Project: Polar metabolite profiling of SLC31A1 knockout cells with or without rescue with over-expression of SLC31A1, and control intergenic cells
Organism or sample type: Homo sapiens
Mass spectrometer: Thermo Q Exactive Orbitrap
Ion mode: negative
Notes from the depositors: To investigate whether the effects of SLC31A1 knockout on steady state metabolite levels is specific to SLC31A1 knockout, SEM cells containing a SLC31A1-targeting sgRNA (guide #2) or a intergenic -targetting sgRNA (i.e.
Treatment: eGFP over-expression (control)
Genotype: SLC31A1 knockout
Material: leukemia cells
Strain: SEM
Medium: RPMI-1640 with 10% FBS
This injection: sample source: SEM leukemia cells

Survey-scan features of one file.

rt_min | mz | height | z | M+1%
12.73 | 288.918 | 5.2e5 | - | -
12.73 | 289.020 | 4.9e5 | 1 | 16
12.73 | 166.054 | 3.0e5 | - | -
12.75 | 458.903 | 3.5e6 | - | -
12.75 | 197.977 | 1.5e6 | - | -
12.75 | 298.913 | 1.3e6 | - | -
12.75 | 286.920 | 1.1e6 | - | -
12.75 | 183.005 | 5.1e5 | - | -
12.75 | 229.959 | 4.3e5 | - | -
12.75 | 351.861 | 4.1e5 | - | -
12.75 | 422.088 | 3.4e5 | 1 | 24
12.75 | 112.999 | 3.0e5 | - | -
12.78 | 154.003 | 8.4e5 | - | -
12.78 | 110.991 | 6.2e5 | - | -
12.81 | 154.966 | 2.5e6 | - | -
12.81 | 460.901 | 1.6e6 | - | -
12.81 | 151.994 | 1.6e6 | - | -
12.81 | 153.990 | 1.3e6 | - | -
12.81 | 122.991 | 7.0e5 | - | -
12.81 | 154.994 | 6.0e5 | - | -
12.81 | 295.918 | 5.7e5 | 1 | 18
12.81 | 168.984 | 3.3e5 | - | -
12.83 | 338.989 | 3.9e5 | - | -
12.83 | 108.004 | 3.2e6 | - | -
12.83 | 136.994 | 1.7e6 | - | -
12.83 | 125.007 | 1.4e6 | - | -
12.83 | 198.986 | 1.1e6 | - | -
12.83 | 219.969 | 8.4e5 | - | -
12.83 | 299.908 | 5.0e5 | - | -
12.83 | 137.036 | 4.8e5 | - | -
12.86 | 154.996 | 1.1e6 | - | -
12.86 | 197.995 | 9.8e5 | - | -
12.86 | 219.015 | 9.6e5 | - | -
12.86 | 135.986 | 8.0e5 | - | -
12.86 | 213.982 | 7.7e5 | - | -
12.86 | 166.054 | 4.0e5 | - | -
12.86 | 461.904 | 3.1e5 | - | -
12.89 | 135.030 | 2.4e6 | - | -
12.89 | 125.995 | 7.0e5 | - | -
12.89 | 154.007 | 5.1e5 | - | -
12.91 | 197.997 | 1.1e6 | - | -
12.91 | 154.004 | 8.4e5 | - | -
12.91 | 388.946 | 5.6e5 | - | -
12.94 | 337.042 | 1.3e6 | 1 | 17
12.94 | 96.978 | 1.2e6 | - | -
13.00 | 512.956 | 1.2e6 | - | -
13.00 | 80.965 | 1.2e6 | - | -
13.00 | 295.031 | 1.1e6 | - | -
13.00 | 154.005 | 4.1e5 | - | -
13.02 | 189.004 | 1.7e6 | 1 | 7
13.02 | 100.934 | 4.3e5 | - | -
13.02 | 271.974 | 3.3e5 | - | -
13.07 | 442.018 | 3.9e5 | 1 | 6
13.07 | 565.934 | 3.3e5 | 1 | 33
13.08 | 271.473 | 1.4e6 | - | -
13.10 | 265.020 | 6.9e5 | 1 | 10
13.15 | 579.028 | 5.0e5 | 1 | 19
13.16 | 247.010 | 2.0e6 | - | -
13.16 | 117.019 | 4.6e5 | - | -
13.16 | 118.987 | 4.3e5 | - | -
13.16 | 172.918 | 4.2e5 | - | -
13.16 | 138.965 | 4.2e5 | - | -
13.18 | 256.955 | 6.0e5 | - | -
13.19 | 105.019 | 2.0e6 | 1 | 3
13.19 | 89.025 | 4.6e5 | - | -
13.19 | 72.993 | 3.1e5 | - | -
13.27 | 96.978 | 1.3e6 | - | -
13.29 | 313.998 | 6.1e5 | 1 | 11
13.35 | 138.020 | 1.6e6 | - | -
13.35 | 240.054 | 3.5e5 | - | -
13.38 | 163.025 | 5.0e5 | - | -
13.40 | 159.030 | 7.4e5 | - | -
13.40 | 261.025 | 3.0e5 | - | -
13.43 | 231.015 | 7.7e5 | 1 | 10
13.43 | 138.988 | 3.1e5 | - | -
13.46 | 204.999 | 5.2e5 | - | -
13.46 | 313.004 | 4.4e5 | - | -
13.46 | 288.950 | 3.8e5 | - | -
13.46 | 169.014 | 3.3e5 | - | -
13.46 | 281.997 | 3.0e5 | - | -
13.51 | 247.010 | 1.1e6 | 1 | 7
13.54 | 105.019 | 1.9e6 | - | -
13.54 | 135.030 | 1.9e6 | - | -
13.54 | 304.031 | 3.1e5 | - | -
13.56 | 360.971 | 3.8e5 | - | -
13.57 | 116.929 | 3.7e6 | - | -
13.57 | 145.098 | 4.3e5 | - | -
13.57 | 161.009 | 3.4e5 | - | -
13.59 | 130.015 | 5.2e5 | - | -
13.62 | 201.999 | 7.3e5 | - | -
13.62 | 153.112 | 5.3e5 | - | -
13.64 | 373.043 | 3.5e5 | - | -
13.65 | 282.994 | 1.0e6 | 1 | 5
13.65 | 301.020 | 4.6e5 | - | -
13.67 | 95.980 | 2.1e6 | - | -
13.67 | 96.977 | 1.3e6 | - | -
13.67 | 277.020 | 6.2e5 | 1 | 8
13.67 | 321.001 | 5.2e5 | - | -
13.67 | 187.966 | 3.3e5 | - | -
13.70 | 76.970 | 3.4e6 | - | -
13.70 | 284.041 | 5.2e5 | 1 | 11
13.70 | 215.997 | 3.9e5 | - | -
13.70 | 423.040 | 3.7e5 | - | -
13.70 | 297.912 | 3.6e5 | - | -
13.70 | 173.009 | 3.3e5 | - | -
13.73 | 342.045 | 1.9e6 | 1 | 11
13.73 | 502.014 | 1.6e6 | 1 | 24
13.73 | 110.025 | 9.5e5 | - | -
13.73 | 216.051 | 7.5e5 | - | -
13.73 | 364.027 | 6.0e5 | 1 | 9
13.73 | 289.020 | 4.8e5 | - | -
13.73 | 501.018 | 4.2e5 | - | -
13.73 | 663.116 | 3.2e5 | 1 | 25
13.75 | 424.037 | 1.4e6 | 1 | 17
13.75 | 287.005 | 4.3e5 | - | -
13.75 | 320.043 | 3.6e5 | - | -
13.75 | 328.048 | 3.4e5 | 1 | 16
13.75 | 320.047 | 3.1e5 | - | -
13.78 | 135.030 | 2.0e6 | - | -
13.78 | 258.921 | 5.1e5 | - | -
13.78 | 159.527 | 3.2e5 | - | -
13.83 | 139.975 | 3.7e5 | - | -
13.83 | 165.019 | 3.5e5 | - | -
13.89 | 259.010 | 8.1e5 | 1 | 11
13.89 | 209.009 | 3.4e5 | - | -
14.05 | 117.929 | 6.1e5 | - | -
14.05 | 178.060 | 3.3e5 | - | -
14.05 | 94.977 | 3.2e5 | - | -
14.05 | 174.955 | 3.0e5 | - | -
14.08 | 105.019 | 1.5e6 | - | -
14.08 | 96.977 | 1.5e6 | - | -
14.08 | 210.972 | 3.0e5 | - | -
14.13 | 131.083 | 2.5e6 | - | -
14.13 | 154.947 | 1.4e6 | - | -
14.13 | 235.954 | 9.1e5 | - | -
14.13 | 313.931 | 8.8e5 | - | -
14.13 | 195.086 | 8.4e5 | 1 | 10
14.13 | 88.988 | 7.4e5 | - | -
14.13 | 232.925 | 7.0e5 | - | -
14.13 | 173.957 | 4.9e5 | - | -
14.13 | 235.079 | 3.4e5 | - | -
14.16 | 183.113 | 2.8e6 | - | -
14.16 | 369.198 | 7.9e5 | - | -
14.16 | 138.093 | 3.6e5 | - | -
14.19 | 95.980 | 2.1e6 | - | -
14.19 | 294.179 | 3.0e5 | - | -
14.19 | 379.207 | 3.0e5 | - | -
14.21 | 112.004 | 4.1e5 | - | -
14.27 | 105.019 | 1.5e6 | - | -
14.35 | 94.983 | 4.8e5 | - | -
14.35 | 129.039 | 4.5e5 | - | -
14.40 | 105.019 | 1.4e6 | - | -
14.40 | 88.988 | 5.9e5 | - | -
14.48 | 95.980 | 2.0e6 | - | -
14.51 | 105.019 | 1.4e6 | - | -
14.51 | 138.020 | 1.3e6 | - | -
14.54 | 135.030 | 1.7e6 | - | -
14.54 | 347.026 | 1.6e6 | 1 | 12
14.54 | 96.978 | 1.5e6 | - | -
14.54 | 80.965 | 8.8e5 | - | -
14.56 | 301.020 | 3.4e5 | 1 | 14
14.59 | 138.020 | 1.4e6 | - | -
14.62 | 213.999 | 3.7e5 | - | -
14.67 | 105.019 | 1.3e6 | 1 | 4
14.73 | 192.911 | 1.8e6 | - | -
14.73 | 274.881 | 1.7e6 | 1 | 6
14.73 | 196.903 | 1.5e6 | - | -
14.73 | 442.933 | 3.1e5 | 1 | 18
14.73 | 216.854 | 3.0e5 | - | -
14.75 | 245.039 | 8.1e5 | - | -
14.75 | 494.891 | 6.4e5 | 1 | 28
14.86 | 149.009 | 7.6e5 | - | -
14.89 | 351.861 | 7.1e5 | - | -
14.89 | 94.983 | 3.0e5 | - | -
14.94 | 112.937 | 5.3e5 | - | -
14.94 | 196.910 | 5.2e5 | - | -
14.97 | 270.889 | 9.5e5 | - | -
15.03 | 96.978 | 1.4e6 | - | -
15.13 | 350.861 | 3.1e6 | - | -
15.13 | 80.965 | 7.5e5 | - | -
15.13 | 428.838 | 4.7e5 | - | -
15.13 | 352.858 | 4.1e5 | - | -
15.16 | 76.970 | 3.4e6 | - | -
15.16 | 138.988 | 3.8e5 | - | -
15.33 | 381.988 | 1.3e6 | - | -
15.35 | 105.019 | 1.3e6 | - | -
15.35 | 94.977 | 3.2e5 | - | -
15.38 | 95.980 | 2.2e6 | - | -
15.41 | 138.020 | 1.3e6 | - | -
15.41 | 238.892 | 1.2e6 | - | -
15.52 | 96.978 | 1.4e6 | - | -
15.54 | 138.020 | 1.3e6 | - | -
15.62 | 411.964 | 3.1e6 | - | -
15.65 | 95.980 | 2.1e6 | - | -
15.65 | 105.019 | 1.2e6 | - | -
15.68 | 412.955 | 1.6e6 | 1 | 18
15.68 | 510.887 | 3.6e5 | - | -
15.76 | 411.998 | 3.5e5 | - | -
15.84 | 95.980 | 2.0e6 | - | -
15.84 | 138.020 | 1.4e6 | - | -
